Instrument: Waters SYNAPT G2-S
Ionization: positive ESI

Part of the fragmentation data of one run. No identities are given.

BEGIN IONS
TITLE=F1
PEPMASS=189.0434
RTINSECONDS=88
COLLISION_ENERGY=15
69.0515 25
109.0398 60
119.0078 57
133.0040 100
136.0735 25
147.0005 98
147.9984 51
148.9990 23
149.0045 62
165.0088 39
171.0316 20
174.0228 95
175.0736 42
189.0418 17
END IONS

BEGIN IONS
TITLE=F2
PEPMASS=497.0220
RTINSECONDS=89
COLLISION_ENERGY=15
72.9232 44
118.8667 55
124.0382 32
147.1004 31
179.8133 31
187.0049 36
188.2074 46
190.0490 36
226.2207 49
226.2856 35
242.1658 31
246.2695 37
267.2811 48
268.7572 46
289.0958 30
318.7958 71
323.3542 29
357.3703 80
358.1546 100
395.1036 56
430.7286 45
474.3817 33
END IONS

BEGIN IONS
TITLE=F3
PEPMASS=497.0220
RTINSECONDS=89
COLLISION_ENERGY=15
99.0579 21
113.0521 100
134.0669 19
151.9034 46
178.1534 40
224.0759 69
246.1276 55
249.0053 25
278.7041 19
296.1205 19
341.7714 19
353.2537 30
420.1122 21
422.2072 29
427.2691 23
433.1484 33
440.1974 39
441.1716 19
463.5435 21
478.5073 41
480.2129 52
482.9086 37
END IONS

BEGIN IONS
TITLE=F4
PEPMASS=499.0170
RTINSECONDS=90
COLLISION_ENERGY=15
127.1141 20
130.1357 17
170.0816 67
178.1175 30
186.8650 16
294.2521 52
315.6932 37
372.1872 19
372.2073 30
374.8872 14
391.2899 16
400.4017 30
424.1708 16
430.9745 100
432.3710 41
440.1838 51
442.1523 18
444.1838 26
458.8218 16
463.9717 16
466.8481 21
473.2352 33
END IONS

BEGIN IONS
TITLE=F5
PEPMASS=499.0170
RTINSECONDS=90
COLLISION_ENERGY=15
99.0603 30
137.0510 16
139.0906 22
155.1152 30
189.0440 13
192.0839 16
192.8970 22
219.1293 28
281.0005 26
284.9120 33
306.1458 49
366.7173 51
402.1705 30
412.8916 51
417.7543 49
437.9147 18
441.3764 26
444.1707 36
444.1854 100
474.4102 34
479.7903 14
481.0749 57
END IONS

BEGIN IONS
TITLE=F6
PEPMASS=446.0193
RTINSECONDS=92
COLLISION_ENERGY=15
102.8641 9
112.0677 11
121.0599 8
158.0234 8
222.1309 53
249.1396 9
278.1464 14
305.1621 11
317.2676 15
355.2460 12
362.2998 17
377.6890 8
387.1606 39
387.1691 13
388.1490 100
389.1424 24
389.1529 39
390.1726 10
392.6799 17
401.8581 15
409.8986 12
428.4401 8
END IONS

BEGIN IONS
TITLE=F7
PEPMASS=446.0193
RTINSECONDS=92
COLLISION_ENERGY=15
109.0912 7
136.1015 5
146.0850 6
154.1139 5
171.0315 4
184.0880 6
189.0407 4
222.1343 30
223.1321 8
224.0792 5
249.1431 5
255.2453 6
264.0627 4
315.1981 5
387.1668 37
388.1476 100
389.1481 7
390.1365 12
391.1450 5
391.1701 5
392.9053 12
418.1128 5
END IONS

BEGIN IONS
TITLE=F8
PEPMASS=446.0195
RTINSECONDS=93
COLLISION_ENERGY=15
97.0944 35
98.9488 13
117.1304 12
135.0003 12
164.0901 12
164.0938 24
221.2029 17
222.1315 26
249.1408 22
262.2718 15
272.2682 20
300.3117 23
345.3024 11
357.6579 12
362.2290 17
387.1477 20
387.1603 70
388.1481 100
388.1602 32
389.1416 12
389.1502 20
430.9725 13
END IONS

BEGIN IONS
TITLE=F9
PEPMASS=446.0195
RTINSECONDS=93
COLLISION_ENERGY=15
79.1070 7
91.0486 13
136.1019 10
138.8614 8
146.9958 14
221.1472 19
222.1328 35
242.2270 7
249.1425 17
252.0505 12
263.2414 12
288.9437 12
296.7940 7
312.2738 18
320.2033 10
351.1899 11
362.7783 19
387.1597 40
387.1684 31
388.1503 100
389.1452 43
422.7679 10
END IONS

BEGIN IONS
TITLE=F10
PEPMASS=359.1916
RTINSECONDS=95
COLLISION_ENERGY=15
80.9763 38
83.0807 43
95.0790 67
125.0988 78
135.0555 32
138.0485 37
145.0428 31
147.9932 42
152.0662 46
179.0522 39
207.0563 54
236.1112 100
254.1194 40
255.1022 55
257.0344 33
266.7943 30
282.1125 92
300.1208 64
300.1335 34
326.0874 32
354.3278 55
359.1880 35
END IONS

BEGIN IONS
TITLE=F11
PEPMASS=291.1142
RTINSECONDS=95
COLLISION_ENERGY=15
79.0476 8
98.0896 34
123.0968 19
125.0981 100
126.0831 20
136.0643 8
136.1686 8
146.9980 7
171.0977 9
180.1197 7
195.1331 7
200.8360 11
201.0342 9
225.1031 26
225.2682 7
226.8852 7
231.0754 24
232.1195 7
236.7678 9
246.2503 9
262.8596 10
291.1149 26
END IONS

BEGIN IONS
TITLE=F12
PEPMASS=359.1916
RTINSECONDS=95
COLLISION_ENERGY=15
67.0499 21
95.0815 41
149.0818 21
150.0816 17
151.0668 35
152.0660 32
167.0823 24
169.0745 28
172.0308 18
236.1079 24
254.1192 100
255.1204 18
269.8871 18
282.1083 53
282.1143 24
283.0952 27
291.1208 17
300.1280 42
307.9290 20
329.2118 33
354.1466 18
359.1891 32
END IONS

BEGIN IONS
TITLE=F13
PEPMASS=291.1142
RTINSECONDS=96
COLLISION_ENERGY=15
68.0459 6
109.8760 6
111.0717 11
114.9938 9
117.1318 17
121.0216 7
125.0981 100
147.0023 16
169.0195 18
171.1029 23
179.1129 28
188.0349 10
203.0632 21
208.0834 26
246.1530 22
249.0030 7
258.2963 15
266.1154 17
269.0977 15
273.0617 10
283.1219 9
291.1151 14
END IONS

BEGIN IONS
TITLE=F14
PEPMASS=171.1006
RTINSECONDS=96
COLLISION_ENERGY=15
84.0773 100
107.0812 28
109.0517 97
121.8342 19
125.0975 100
126.1034 31
129.0149 19
133.0517 50
134.9856 36
135.0657 23
140.0555 38
156.8625 23
END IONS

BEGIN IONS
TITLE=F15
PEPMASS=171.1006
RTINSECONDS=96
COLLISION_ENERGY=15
104.0331 33
110.0765 12
125.0968 100
125.9665 13
126.1247 36
146.1028 19
151.0309 11
166.9157 22
167.9312 10
171.0983 11
END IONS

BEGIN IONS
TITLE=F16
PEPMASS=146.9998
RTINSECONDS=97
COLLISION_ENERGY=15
54.9976 89
68.0162 15
85.8639 100
99.0005 27
99.0405 20
109.8496 39
119.8537 20
147.0004 34
END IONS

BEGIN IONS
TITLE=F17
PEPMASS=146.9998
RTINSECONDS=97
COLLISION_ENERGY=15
64.0908 100
81.8218 17
98.5040 28
113.9679 68
END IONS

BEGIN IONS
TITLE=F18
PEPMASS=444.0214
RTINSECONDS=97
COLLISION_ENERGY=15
87.0382 21
112.0690 32
127.1573 66
193.1189 25
219.1316 16
222.1336 18
222.1510 21
224.0753 26
224.2728 30
333.7449 17
343.0345 17
359.7484 26
385.1462 34
387.1592 24
387.1687 61
388.1499 100
388.1656 36
389.1507 35
397.0677 24
398.9720 17
413.4959 17
414.1961 19
END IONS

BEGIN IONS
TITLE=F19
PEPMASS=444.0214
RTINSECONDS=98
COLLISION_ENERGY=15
119.0745 8
122.0502 12
135.0429 14
165.0762 8
169.8163 30
190.0458 9
211.9178 15
221.1119 11
221.1444 9
222.1310 23
222.1366 10
238.1257 11
240.2144 12
268.1413 13
329.8277 19
371.1406 16
385.1591 10
387.1387 8
387.1613 45
388.1432 100
389.1497 17
389.3412 11
END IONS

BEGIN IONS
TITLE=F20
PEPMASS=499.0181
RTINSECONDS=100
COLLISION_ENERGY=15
172.1624 22
189.0462 43
210.8501 26
224.0777 25
225.0481 78
249.9136 29
280.9729 28
289.0092 34
290.2563 23
294.1043 27
309.1109 28
316.8827 24
370.8779 37
374.8499 30
384.3755 31
393.4470 41
410.8410 42
433.3215 100
438.4984 36
450.5433 35
452.8214 31
461.3300 23
END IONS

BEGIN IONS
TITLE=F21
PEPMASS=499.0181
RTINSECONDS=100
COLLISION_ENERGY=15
102.8479 26
105.0612 20
135.9919 27
147.0021 33
189.0436 37
193.1188 28
207.8432 33
222.8573 53
224.0727 17
226.0756 17
237.1368 19
265.9624 34
276.2993 100
289.8060 21
320.1904 24
361.1733 39
389.7924 28
406.3706 26
426.1826 25
466.7144 51
486.4762 93
487.8380 21
END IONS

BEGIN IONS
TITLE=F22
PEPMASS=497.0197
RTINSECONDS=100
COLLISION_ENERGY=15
66.9819 73
88.0676 58
105.8702 30
111.1450 29
121.0243 36
176.0740 47
207.9912 100
226.8991 28
242.9204 30
291.0550 61
291.8037 62
323.1577 31
336.2009 81
345.7897 31
358.9784 73
363.1509 26
391.7578 29
402.3073 40
432.7314 56
441.1485 29
447.7964 55
465.3195 40
END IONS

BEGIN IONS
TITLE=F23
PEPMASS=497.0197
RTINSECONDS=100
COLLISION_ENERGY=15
102.9780 51
177.0312 37
189.0418 21
224.0790 42
225.0806 60
274.1686 100
287.2171 28
319.1568 21
322.2900 45
345.9843 22
353.0937 28
395.0362 84
432.0891 27
440.1174 42
468.6818 78
478.8860 85
END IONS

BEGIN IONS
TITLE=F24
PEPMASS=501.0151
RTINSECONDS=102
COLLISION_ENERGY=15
124.9428 52
147.8773 34
189.0406 36
217.7741 100
238.2162 20
245.7533 29
249.7255 24
301.9026 20
306.1515 36
318.8625 53
389.3239 32
391.1847 50
398.8354 61
404.7687 22
408.4969 53
413.1083 23
421.6531 48
441.0005 21
471.5280 28
476.7442 19
477.8200 20
480.1467 23
END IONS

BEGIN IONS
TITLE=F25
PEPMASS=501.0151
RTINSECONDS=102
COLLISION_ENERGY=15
122.0901 96
144.9559 32
150.0789 25
168.1016 41
182.1175 96
190.0941 65
193.1172 28
203.0909 47
203.2373 42
224.0694 32
237.1606 24
277.7271 27
286.0614 30
296.1411 61
307.1519 33
356.6928 34
380.9861 49
397.7471 100
444.1714 42
444.1827 69
455.9892 30
464.8335 43
END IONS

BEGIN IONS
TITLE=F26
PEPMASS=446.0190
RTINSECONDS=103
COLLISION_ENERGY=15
101.0692 27
121.0959 25
124.9918 17
131.0088 21
137.0932 25
189.0470 60
207.0554 19
222.1292 36
267.1580 18
286.0863 21
289.2928 43
294.0040 21
346.7700 17
349.9337 19
387.1656 51
388.1466 100
389.1460 18
389.1640 18
391.1616 21
395.1584 28
404.2049 45
428.4409 21
END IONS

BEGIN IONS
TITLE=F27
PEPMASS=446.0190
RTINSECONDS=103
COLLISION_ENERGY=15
81.0649 13
120.0697 22
121.0327 20
138.0822 14
146.1382 16
165.0747 20
165.0818 23
167.9897 25
194.1041 12
202.0419 15
222.1271 23
250.1432 14
268.1356 16
293.1297 12
304.2325 15
387.1635 100
388.0469 16
388.1501 62
389.1482 58
390.1314 20
429.0205 27
438.3262 13
END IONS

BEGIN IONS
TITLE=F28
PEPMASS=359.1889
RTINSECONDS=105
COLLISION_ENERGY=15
70.9472 22
103.9551 20
133.0898 25
145.8995 45
151.0638 31
174.0100 23
197.8717 32
233.1432 20
236.1095 100
237.1126 20
254.1189 98
255.1249 23
269.1509 23
282.1106 84
282.1185 36
285.0356 19
300.1195 35
322.7571 27
330.1635 27
333.1865 19
336.1563 29
359.1912 51
END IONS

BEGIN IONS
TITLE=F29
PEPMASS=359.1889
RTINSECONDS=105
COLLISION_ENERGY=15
95.0792 52
105.0607 25
128.0614 52
130.0398 23
141.0799 34
151.0629 19
152.0674 24
166.0380 18
181.0594 20
189.0458 26
236.1060 42
236.1123 21
254.1172 100
277.1703 38
278.1507 36
282.1118 37
283.0912 20
300.1223 73
303.1591 26
307.8726 28
351.2076 71
359.1884 46
END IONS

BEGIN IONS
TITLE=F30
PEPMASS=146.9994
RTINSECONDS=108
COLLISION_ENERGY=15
50.0570 69
97.0117 100
120.8948 44
121.0923 22
144.1125 37
END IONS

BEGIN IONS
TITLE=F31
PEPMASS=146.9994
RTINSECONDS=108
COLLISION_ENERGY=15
70.0481 26
72.5355 52
79.5730 34
114.3684 32
119.8054 40
138.0481 100
END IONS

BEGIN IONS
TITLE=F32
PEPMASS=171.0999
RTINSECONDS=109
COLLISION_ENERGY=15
125.0978 66
149.1480 22
164.7974 100
167.9256 17
171.1011 16
END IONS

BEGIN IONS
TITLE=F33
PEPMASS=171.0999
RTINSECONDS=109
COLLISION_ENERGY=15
109.0677 65
125.1004 100
148.0030 39
150.0569 74
END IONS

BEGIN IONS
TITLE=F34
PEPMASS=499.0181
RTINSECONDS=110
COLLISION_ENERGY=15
57.8955 20
86.8833 13
130.1338 14
144.0677 24
146.9995 18
175.0273 40
188.0890 73
204.1924 29
206.9053 13
233.7979 31
264.2158 31
278.3316 100
293.1306 27
294.0189 36
295.2158 29
308.8850 25
315.7631 56
349.3736 38
372.7829 17
400.3778 14
444.0234 28
467.1509 38
END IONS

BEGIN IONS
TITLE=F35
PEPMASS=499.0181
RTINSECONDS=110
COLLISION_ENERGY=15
133.0878 100
159.1022 49
179.0288 40
229.8254 61
262.9919 42
343.8785 26
348.0695 47
350.8376 77
369.0307 96
385.1434 30
422.2721 84
440.1174 33
440.3989 70
END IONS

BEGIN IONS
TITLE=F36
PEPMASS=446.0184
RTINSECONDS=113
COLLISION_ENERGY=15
134.0558 29
137.0883 35
172.0075 27
181.8501 45
189.0403 29
222.1324 100
224.1674 26
243.0439 34
250.1406 43
252.0974 23
266.9062 35
269.1229 53
272.1043 22
296.9129 42
311.1300 26
331.3931 23
387.1667 71
387.1730 35
388.1476 92
396.2734 32
416.1781 38
427.4367 32
END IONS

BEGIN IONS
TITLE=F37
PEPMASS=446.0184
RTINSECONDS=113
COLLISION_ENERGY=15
117.1331 13
136.1015 20
166.0795 11
222.1315 66
224.0772 16
249.1383 23
264.0608 28
267.3217 56
283.1035 17
314.6812 21
327.0862 24
373.0993 14
377.3891 48
387.1641 36
388.1489 100
388.1699 14
389.7894 21
390.1652 26
391.6718 12
399.6590 19
417.4163 36
425.0764 43
END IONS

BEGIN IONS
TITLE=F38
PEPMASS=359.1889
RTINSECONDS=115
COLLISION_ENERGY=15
67.9342 36
70.0465 36
95.0800 52
104.8853 31
111.1501 70
125.0870 30
125.0973 76
171.1005 58
184.0850 40
223.7667 69
225.1602 59
227.1124 36
231.0608 84
236.1097 100
255.1180 34
271.0882 29
274.0934 85
299.3699 41
299.7254 48
300.1216 32
326.2695 66
341.3693 35
END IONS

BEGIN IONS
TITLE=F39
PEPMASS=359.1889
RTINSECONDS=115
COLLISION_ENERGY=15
79.0483 28
83.0824 27
123.0708 87
125.0981 71
135.0963 23
141.0800 23
171.1020 48
189.0406 39
191.0802 24
236.1123 90
253.9840 82
254.1131 30
254.1211 73
255.1225 35
257.0900 29
281.3249 75
282.1127 43
283.0917 23
300.1201 61
331.0752 27
340.9459 100
359.1913 22
END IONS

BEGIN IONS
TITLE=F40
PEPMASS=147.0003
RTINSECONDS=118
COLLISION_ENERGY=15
93.0596 100
96.9007 77
98.0225 65
102.0901 65
102.1310 70
107.8635 67
END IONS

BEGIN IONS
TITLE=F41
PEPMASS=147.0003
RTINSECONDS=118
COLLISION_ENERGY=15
50.3706 39
65.2881 85
118.0774 100
130.0435 37
END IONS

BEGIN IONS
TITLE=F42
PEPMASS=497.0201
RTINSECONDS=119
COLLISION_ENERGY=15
67.0234 31
73.0585 14
126.8937 45
161.9045 63
179.0283 17
187.1101 40
200.9883 25
212.9056 100
213.7660 92
251.2185 18
253.1062 28
257.2599 15
313.1158 48
327.8638 16
337.9468 86
351.2899 21
379.8741 47
384.8374 27
442.2105 23
448.0852 27
470.5112 20
486.4866 23
END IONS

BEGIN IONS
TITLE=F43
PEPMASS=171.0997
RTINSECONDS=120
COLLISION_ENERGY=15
91.9515 17
96.0124 19
109.0666 28
114.9706 50
114.9998 63
121.0206 38
125.0981 60
125.8618 15
126.9186 62
130.9827 16
142.0424 56
151.0227 100
157.9660 17
158.0790 20
END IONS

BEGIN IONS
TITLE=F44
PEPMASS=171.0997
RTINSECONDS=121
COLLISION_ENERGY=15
88.0173 48
98.0907 58
109.0769 27
119.0769 36
125.0984 100
END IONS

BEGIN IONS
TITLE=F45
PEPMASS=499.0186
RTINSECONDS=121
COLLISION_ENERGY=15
126.0882 10
126.1673 16
128.8845 17
150.1250 24
167.0844 12
167.1926 20
189.0385 14
201.9104 31
204.2496 10
218.9884 100
224.0773 16
224.1119 21
238.9296 23
241.1971 12
251.1168 14
258.0598 46
259.1443 54
327.8094 13
362.9116 15
419.0392 15
435.6831 42
455.3174 13
END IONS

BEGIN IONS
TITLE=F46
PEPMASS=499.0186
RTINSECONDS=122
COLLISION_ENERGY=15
95.9696 28
156.9522 14
188.0249 23
190.0479 22
191.1919 25
200.0949 9
224.0768 11
226.9165 14
230.0334 23
250.9229 30
258.0772 26
286.0271 45
336.7461 45
338.0311 11
340.0267 42
343.8757 17
350.3567 16
419.8463 28
426.1675 13
442.2282 9
444.1807 100
485.8544 18
END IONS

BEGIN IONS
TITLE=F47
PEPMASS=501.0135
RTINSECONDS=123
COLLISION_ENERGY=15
129.8467 45
130.0152 81
228.7624 39
253.0976 44
253.7210 42
269.2830 36
275.3287 39
285.8343 74
294.8281 72
303.0912 37
337.8196 46
337.9136 36
349.6889 47
379.1564 41
379.4108 53
395.2299 42
426.2744 66
430.0990 100
467.7975 98
474.4865 50
478.2089 72
493.4391 40
END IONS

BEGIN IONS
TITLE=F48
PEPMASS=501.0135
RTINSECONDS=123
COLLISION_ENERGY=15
123.0591 26
144.1129 37
144.9520 51
185.0172 23
187.0818 30
219.1290 19
224.9181 50
261.1126 24
286.6928 16
288.9138 25
300.2086 57
317.8326 58
373.7110 16
382.6580 37
408.6719 20
412.1137 17
419.9740 21
444.1845 43
445.1765 34
472.7016 38
484.4041 17
497.2407 100
END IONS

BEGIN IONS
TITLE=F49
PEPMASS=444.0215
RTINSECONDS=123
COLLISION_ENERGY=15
67.9409 19
79.0350 20
137.0610 43
147.0005 20
156.0577 24
194.1254 18
213.9752 46
222.1344 21
243.9064 54
250.0719 29
277.0656 19
281.8546 22
313.6656 26
327.8238 22
330.0023 22
340.0214 32
341.2731 20
372.4425 19
387.1648 58
388.1473 100
389.1509 41
403.4949 23
END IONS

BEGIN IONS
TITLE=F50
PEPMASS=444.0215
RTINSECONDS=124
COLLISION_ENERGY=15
73.8925 17
79.0481 14
98.8823 11
107.0797 9
112.0663 8
166.0748 13
180.1917 15
189.0204 14
196.0196 17
207.0559 15
251.0394 11
294.1230 13
301.7204 14
308.6982 16
356.9738 13
373.0486 9
387.1660 69
388.1462 100
388.1713 23
389.1399 9
389.1541 9
420.6909 17
END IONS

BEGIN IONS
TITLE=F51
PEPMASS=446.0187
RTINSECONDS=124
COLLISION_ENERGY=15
120.9915 97
123.0365 38
147.8117 36
156.0544 19
194.8783 19
222.1292 63
239.1951 19
259.8641 56
261.8387 21
266.1597 21
271.1085 22
304.1196 51
318.9371 35
350.7650 20
356.3579 26
369.2656 18
372.9365 43
387.1622 45
388.1485 100
389.1456 33
392.7421 18
414.7868 26
END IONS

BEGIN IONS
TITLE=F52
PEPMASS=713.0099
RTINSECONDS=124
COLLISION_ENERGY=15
141.0586 5
143.0545 5
177.0292 75
179.0267 100
181.0244 39
196.0525 7
234.0218 6
283.0276 12
285.0258 40
287.0205 22
289.0176 13
331.2939 5
336.0244 8
336.0342 8
338.0246 65
340.0202 65
340.0260 22
342.0185 40
393.0190 7
393.0278 7
446.0284 6
457.8925 6
END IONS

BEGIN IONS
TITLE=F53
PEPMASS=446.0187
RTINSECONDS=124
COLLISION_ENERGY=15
161.0436 11
177.0323 23
189.9948 32
195.1091 15
216.9986 18
219.1342 10
222.1337 87
224.0727 11
224.1349 12
249.1404 29
269.1432 14
271.0406 10
272.1859 11
275.0524 27
356.8583 16
376.9076 27
387.1657 88
388.1101 13
388.1485 100
389.1360 11
389.1465 10
433.4100 34
END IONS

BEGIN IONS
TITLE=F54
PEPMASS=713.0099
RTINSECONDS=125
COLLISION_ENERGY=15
124.0317 9
141.0584 8
157.0442 7
177.0305 87
178.0276 8
179.0266 100
179.0316 36
181.0246 37
181.9841 9
183.0203 8
232.0275 12
232.0324 8
285.0239 47
287.0196 20
336.0292 13
338.0262 66
340.0211 99
342.0097 8
342.0167 10
391.0218 7
393.0180 7
503.0067 7
END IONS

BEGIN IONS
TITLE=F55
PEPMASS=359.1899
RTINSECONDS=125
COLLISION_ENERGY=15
93.0630 21
111.9015 24
123.0713 17
125.1003 17
125.9957 36
144.8202 19
151.0639 33
170.0753 19
189.0464 30
194.2249 19
198.9924 17
229.8842 42
236.1117 40
237.1132 24
250.9087 29
254.1192 78
272.7632 22
290.6857 31
300.1227 100
301.1246 22
330.2161 33
359.1935 20
END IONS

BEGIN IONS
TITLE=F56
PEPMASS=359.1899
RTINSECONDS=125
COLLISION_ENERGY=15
95.0794 96
96.0817 31
101.0510 19
135.0715 19
136.0652 18
143.1094 27
151.0981 21
175.2085 69
187.1263 23
197.1149 49
210.0960 55
236.1101 65
237.1211 27
254.1196 100
282.1173 55
291.1140 43
300.1150 52
302.1115 18
309.0303 62
341.1864 23
357.1009 18
359.1865 68
END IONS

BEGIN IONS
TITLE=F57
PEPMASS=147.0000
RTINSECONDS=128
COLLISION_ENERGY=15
56.9333 61
57.9524 41
70.0041 100
72.9598 31
96.9011 43
109.0198 63
117.1320 63
END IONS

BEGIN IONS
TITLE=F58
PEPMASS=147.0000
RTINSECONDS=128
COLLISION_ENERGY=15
83.8471 100
119.3259 71
119.7648 30
120.1628 94
END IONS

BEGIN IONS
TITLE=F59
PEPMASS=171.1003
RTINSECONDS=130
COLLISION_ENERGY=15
50.9576 28
69.8999 14
75.9713 8
84.0749 11
87.1174 15
96.0349 15
96.9901 10
108.0320 20
112.0642 13
113.0257 10
125.0978 100
129.9008 24
135.0022 14
137.9908 43
142.8115 15
147.9323 20
161.9266 31
164.0765 39
165.1827 14
END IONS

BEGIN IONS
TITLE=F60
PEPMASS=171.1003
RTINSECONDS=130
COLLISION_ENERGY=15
84.0770 32
110.0774 12
125.0983 100
126.1034 15
153.9951 50
169.0610 22
171.1001 13
END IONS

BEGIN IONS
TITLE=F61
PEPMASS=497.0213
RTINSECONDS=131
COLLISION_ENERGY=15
185.9012 30
223.1621 35
223.1706 55
224.9986 30
253.8290 27
270.2067 28
287.1556 34
289.7827 55
307.1505 54
318.9960 54
345.4146 42
350.2035 70
359.7955 32
389.6679 37
398.7321 27
420.7944 37
422.1223 28
440.1884 57
442.1101 65
487.7338 100
488.2258 66
494.7396 71
END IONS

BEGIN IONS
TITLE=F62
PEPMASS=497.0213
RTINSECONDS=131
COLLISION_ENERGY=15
189.0417 25
209.1107 9
213.8059 17
215.0549 32
216.2719 100
225.0835 17
231.1022 21
275.1436 17
314.0837 38
332.0943 29
378.1142 13
386.0704 26
393.0167 12
398.8830 15
432.8120 24
441.1007 12
479.1690 20
END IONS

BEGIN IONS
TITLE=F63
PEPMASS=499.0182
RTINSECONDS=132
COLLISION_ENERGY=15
86.8633 21
132.0876 30
145.0457 29
186.0782 27
189.0429 33
190.0466 20
210.1824 36
260.7568 19
263.7598 36
281.8326 23
310.7530 56
350.9778 36
355.1756 17
361.4267 27
373.8849 55
387.2972 25
389.6511 31
389.7954 100
391.0749 52
402.1916 31
431.4899 19
439.3061 28
END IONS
